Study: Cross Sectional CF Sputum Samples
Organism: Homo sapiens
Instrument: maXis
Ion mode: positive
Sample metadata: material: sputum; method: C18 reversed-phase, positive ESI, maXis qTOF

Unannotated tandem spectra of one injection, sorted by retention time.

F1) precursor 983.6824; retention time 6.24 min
113.0762 = 4,
141.9962 = 4,
184.0627 = 4,
198.0278 = 7,
338.3298 = 4,
379.4501 = 4,
443.2188 = 4,
449.2882 = 5,
466.3170 = 5,
473.3062 = 5,
474.3303 = 12,
476.3440 = 7,
480.3603 = 5,
488.3008 = 5,
488.3842 = 7,
491.2616 = 4,
491.8214 = 5,
492.3376 = 100,
492.4197 = 5,
493.3404 = 44,
494.3498 = 9,
508.3673 = 5,
510.3848 = 8,
514.3143 = 12,
518.3138 = 4,
530.3557 = 5,
532.3682 = 7,
975.5776 = 4

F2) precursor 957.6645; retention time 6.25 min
104.0933 = 8,
184.0752 = 8,
227.8062 = 9,
240.9013 = 8,
415.2729 = 8,
421.2126 = 8,
424.2700 = 8,
448.3045 = 13,
466.3226 = 100,
467.3251 = 31,
468.4016 = 10,
469.3184 = 9,
483.2620 = 9,
484.2808 = 8,
490.3174 = 9,
490.3481 = 8,
492.3367 = 78,
493.3386 = 34,
493.4082 = 13,
494.3445 = 15,
508.3718 = 10,
513.2947 = 8,
530.3511 = 8,
532.3699 = 39,
570.4827 = 8,
584.3209 = 9,
633.8125 = 9,
774.6185 = 8

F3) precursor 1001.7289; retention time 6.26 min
146.9515 = 7,
197.1084 = 8,
198.0266 = 7,
224.0886 = 7,
246.0758 = 7,
461.3337 = 7,
463.2187 = 7,
466.3209 = 16,
468.3346 = 8,
473.3080 = 8,
492.3343 = 20,
493.3388 = 12,
493.3833 = 7,
496.3418 = 7,
508.3686 = 38,
509.3741 = 17,
510.3835 = 100,
511.3921 = 54,
512.3799 = 11,
532.3690 = 24,
533.3743 = 13,
535.2891 = 12,
536.3970 = 20,
537.4092 = 16,
598.3856 = 10,
725.5514 = 11,
727.5660 = 9,
904.5059 = 7

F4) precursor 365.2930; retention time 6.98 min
105.0329 = 22,
117.0436 = 21,
125.0184 = 17,
133.0677 = 21,
136.0686 = 22,
144.0616 = 16,
147.0897 = 22,
148.9964 = 20,
149.1048 = 24,
159.0923 = 22,
175.1221 = 35,
180.8072 = 23,
182.0472 = 15,
218.1791 = 16,
223.0663 = 59,
234.1000 = 17,
235.0622 = 44,
249.0604 = 18,
251.0640 = 100,
253.0758 = 30,
258.1338 = 17,
270.0841 = 17,
287.1118 = 32,
305.1666 = 17,
332.2473 = 24,
346.3005 = 26,
348.3122 = 27,
365.2950 = 33

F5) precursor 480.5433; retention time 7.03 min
84.9887 = 5,
99.0910 = 5,
107.0521 = 4,
111.0514 = 4,
125.9741 = 5,
133.0541 = 5,
139.0490 = 4,
143.0921 = 4,
144.0689 = 4,
153.1058 = 4,
157.0526 = 4,
158.1309 = 5,
173.1086 = 4,
181.0347 = 5,
184.0621 = 6,
201.0981 = 4,
223.0428 = 4,
241.1858 = 4,
256.1319 = 4,
256.2831 = 4,
267.9485 = 4,
360.1280 = 4,
398.2191 = 4,
449.7728 = 5,
464.5100 = 7,
476.3136 = 4,
478.3761 = 9,
480.5439 = 100

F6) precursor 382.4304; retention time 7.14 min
110.0623 = 6,
112.9727 = 8,
121.0309 = 4,
125.9249 = 7,
135.0822 = 8,
145.0369 = 7,
145.8738 = 7,
148.0383 = 5,
173.0482 = 7,
205.1866 = 7,
210.1087 = 5,
213.0817 = 5,
236.2218 = 5,
242.2705 = 4,
266.2781 = 7,
267.8180 = 8,
270.1069 = 7,
270.2310 = 5,
270.3040 = 12,
275.2610 = 6,
322.3281 = 7,
323.1102 = 5,
324.3156 = 5,
325.8139 = 6,
326.3021 = 7,
341.1257 = 5,
380.3689 = 6,
382.4295 = 100

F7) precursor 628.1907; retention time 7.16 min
67.9435 = 11,
107.0459 = 10,
149.0199 = 11,
150.0386 = 11,
151.1219 = 11,
167.0304 = 18,
223.0448 = 56,
224.0455 = 20,
225.0264 = 41,
264.2546 = 14,
284.9935 = 63,
285.9971 = 16,
287.2905 = 10,
298.0814 = 23,
299.0482 = 59,
301.0395 = 15,
341.0127 = 14,
355.0613 = 100,
355.9374 = 13,
356.0611 = 55,
357.0566 = 31,
359.0160 = 29,
360.0255 = 17,
361.0143 = 10,
371.0915 = 22,
372.0898 = 11,
373.0783 = 14,
430.0795 = 22

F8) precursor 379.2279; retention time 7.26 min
53.9017 = 4,
89.0230 = 4,
98.9515 = 4,
120.1335 = 5,
160.1071 = 5,
192.9964 = 4,
218.2026 = 4,
224.0443 = 5,
224.0752 = 8,
225.0601 = 6,
239.0724 = 6,
239.1029 = 4,
251.0643 = 100,
252.0683 = 16,
264.0800 = 4,
265.1051 = 5,
290.1227 = 4,
291.1353 = 5,
307.1268 = 7,
308.1365 = 23,
309.1470 = 9,
318.1906 = 5,
379.2276 = 4

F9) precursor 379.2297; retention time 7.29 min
98.9474 = 12,
99.9202 = 7,
124.0532 = 11,
124.9718 = 11,
131.0570 = 12,
154.9856 = 8,
178.0509 = 9,
180.0542 = 10,
181.1230 = 8,
203.0878 = 14,
224.0742 = 9,
235.0654 = 14,
237.0417 = 9,
239.0662 = 8,
249.0574 = 13,
251.0627 = 100,
252.0681 = 23,
253.0763 = 12,
269.1116 = 11,
278.0257 = 14,
278.1219 = 8,
292.2892 = 10,
307.8748 = 7,
308.1402 = 34,
361.2077 = 7,
363.2964 = 7,
377.1929 = 12,
379.2303 = 11

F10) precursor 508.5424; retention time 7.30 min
88.0370 = 4,
95.0512 = 4,
183.1166 = 4,
184.0595 = 4,
204.0240 = 4,
234.1976 = 5,
236.2193 = 4,
236.2680 = 5,
254.2310 = 6,
256.2500 = 7,
264.2521 = 8,
273.2498 = 4,
284.2742 = 6,
284.3162 = 4,
314.2598 = 4,
327.3844 = 4,
351.3579 = 5,
354.0535 = 4,
374.2374 = 4,
451.2117 = 4,
456.8964 = 4,
464.5155 = 4,
465.5299 = 4,
491.5405 = 4,
505.3923 = 4,
506.3661 = 4,
506.5549 = 8,
508.5405 = 100

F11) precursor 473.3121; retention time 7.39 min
141.1434 = 4,
173.0335 = 5,
173.0744 = 5,
249.0487 = 34,
250.0531 = 12,
263.1374 = 4,
305.1160 = 52,
306.1194 = 13,
361.1825 = 100,
362.1851 = 19,
363.1820 = 7,
417.2455 = 15,
418.2532 = 8

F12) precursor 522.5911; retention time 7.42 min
98.0781 = 2,
129.0479 = 2,
152.0080 = 2,
152.1257 = 2,
159.0923 = 3,
165.1017 = 2,
184.0504 = 3,
192.1439 = 2,
245.1166 = 2,
250.2344 = 3,
254.2310 = 4,
264.2495 = 3,
265.2542 = 2,
270.2995 = 7,
282.2650 = 2,
284.2724 = 2,
310.9099 = 2,
321.8574 = 2,
381.3158 = 2,
407.2269 = 2,
413.1374 = 2,
417.3260 = 2,
421.2624 = 2,
454.4094 = 2,
506.4561 = 2,
507.5215 = 2,
520.5797 = 4,
522.5916 = 100

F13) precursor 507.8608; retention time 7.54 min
89.0233 = 58,
102.0327 = 40,
109.0631 = 27,
113.1015 = 31,
124.0492 = 38,
133.0547 = 100,
135.0665 = 28,
144.0478 = 76,
155.0676 = 28,
157.8730 = 30,
164.0796 = 44,
177.0869 = 26,
178.0959 = 27,
184.0644 = 25,
195.0982 = 26,
221.1191 = 53,
253.2694 = 29,
282.2638 = 42,
306.0280 = 30,
309.1835 = 25,
341.3272 = 26,
342.3233 = 25,
373.2103 = 26,
399.0834 = 30,
462.2521 = 26,
464.5092 = 35,
505.3329 = 42,
506.3165 = 35

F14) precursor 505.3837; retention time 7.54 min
89.0208 = 43,
99.0829 = 36,
114.0382 = 42,
123.0826 = 35,
131.0396 = 41,
133.0573 = 64,
134.0556 = 39,
144.0471 = 76,
151.0703 = 35,
164.0734 = 36,
177.0888 = 100,
188.0809 = 46,
195.1009 = 35,
199.0952 = 85,
208.1074 = 45,
221.1143 = 75,
232.1174 = 86,
239.1340 = 40,
265.1478 = 36,
334.1845 = 38,
351.2004 = 39,
373.2026 = 56,
443.2747 = 40,
445.1082 = 35,
460.2583 = 38,
489.4567 = 36,
496.8423 = 38,
503.5424 = 35

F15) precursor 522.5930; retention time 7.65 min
80.9636 = 5,
97.0665 = 4,
184.0526 = 8,
207.9359 = 5,
223.0072 = 3,
236.2191 = 4,
240.2543 = 4,
250.2323 = 3,
270.2987 = 11,
271.3018 = 4,
284.0447 = 3,
322.1822 = 4,
337.3839 = 4,
368.3688 = 4,
370.3976 = 4,
377.3358 = 4,
459.1087 = 4,
468.4027 = 4,
485.9415 = 4,
489.8495 = 4,
491.9725 = 4,
493.2477 = 4,
503.2895 = 4,
503.7624 = 4,
505.7141 = 4,
520.5588 = 5,
520.5876 = 4,
522.5923 = 100

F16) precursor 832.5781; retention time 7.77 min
78.9486 = 11,
86.0650 = 10,
111.0429 = 9,
146.9521 = 12,
163.9335 = 10,
174.0619 = 10,
184.0506 = 100,
185.0536 = 14,
192.0528 = 10,
192.1327 = 9,
204.0577 = 10,
207.9887 = 12,
273.9827 = 10,
312.1764 = 10,
328.1361 = 10,
361.2630 = 16,
488.2486 = 10,
549.2982 = 14,
626.5054 = 10,
647.5090 = 11,
649.5083 = 13,
651.5415 = 12,
653.5970 = 10,
706.6076 = 10,
771.4876 = 12,
773.5098 = 15,
775.4660 = 10,
832.5679 = 11

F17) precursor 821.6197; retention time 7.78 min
86.0608 = 7,
97.0311 = 5,
97.0683 = 7,
110.0665 = 6,
146.9533 = 11,
170.9674 = 5,
171.1910 = 5,
184.0495 = 100,
185.0528 = 22,
186.0539 = 6,
191.1529 = 6,
257.1954 = 6,
305.9588 = 7,
372.1591 = 5,
386.8792 = 5,
400.1012 = 5,
420.3568 = 6,
512.3198 = 6,
564.5164 = 5,
641.5841 = 5,
754.5323 = 7,
759.5172 = 13,
761.5455 = 9,
762.5503 = 5,
764.5660 = 9,
769.5817 = 5,
818.5856 = 11,
821.6221 = 15

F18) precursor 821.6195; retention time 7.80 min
86.0611 = 8,
124.9730 = 6,
125.0450 = 6,
126.0275 = 6,
145.0632 = 7,
146.9535 = 18,
184.0510 = 100,
185.0531 = 19,
186.0498 = 7,
187.0600 = 7,
205.1696 = 6,
215.1121 = 8,
242.1312 = 6,
275.8946 = 6,
287.0981 = 7,
291.9659 = 7,
406.8896 = 6,
421.2864 = 6,
422.2499 = 6,
425.2455 = 7,
443.3028 = 6,
483.8176 = 7,
510.3795 = 6,
759.3748 = 7,
760.5051 = 8,
761.5425 = 11,
817.6077 = 7,
818.5977 = 10

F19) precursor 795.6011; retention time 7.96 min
86.0627 = 10,
102.0182 = 6,
110.0373 = 6,
117.1425 = 6,
133.9845 = 6,
136.0454 = 13,
138.0285 = 6,
146.9566 = 7,
155.8562 = 8,
184.0507 = 100,
187.1199 = 7,
215.9792 = 7,
216.9064 = 7,
266.2393 = 7,
270.1691 = 6,
314.0692 = 7,
322.7067 = 6,
328.3848 = 6,
335.1489 = 7,
348.1453 = 6,
485.0300 = 6,
590.6386 = 6,
606.5510 = 11,
607.5319 = 7,
610.5048 = 8,
611.0747 = 6,
642.6927 = 7,
733.4970 = 7

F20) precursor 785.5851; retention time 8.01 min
80.9080 = 12,
102.0182 = 14,
120.0510 = 13,
129.0727 = 12,
136.0407 = 14,
143.0872 = 15,
144.9460 = 12,
159.0547 = 12,
166.0585 = 15,
184.0512 = 100,
185.0549 = 17,
185.1100 = 13,
208.7909 = 13,
223.0010 = 14,
240.1216 = 12,
245.0574 = 13,
247.2470 = 15,
264.1090 = 15,
276.0863 = 13,
298.1942 = 15,
337.0904 = 12,
343.2072 = 13,
352.1815 = 12,
432.1608 = 12,
526.8381 = 12,
601.5156 = 21,
605.5403 = 20,
636.2932 = 12
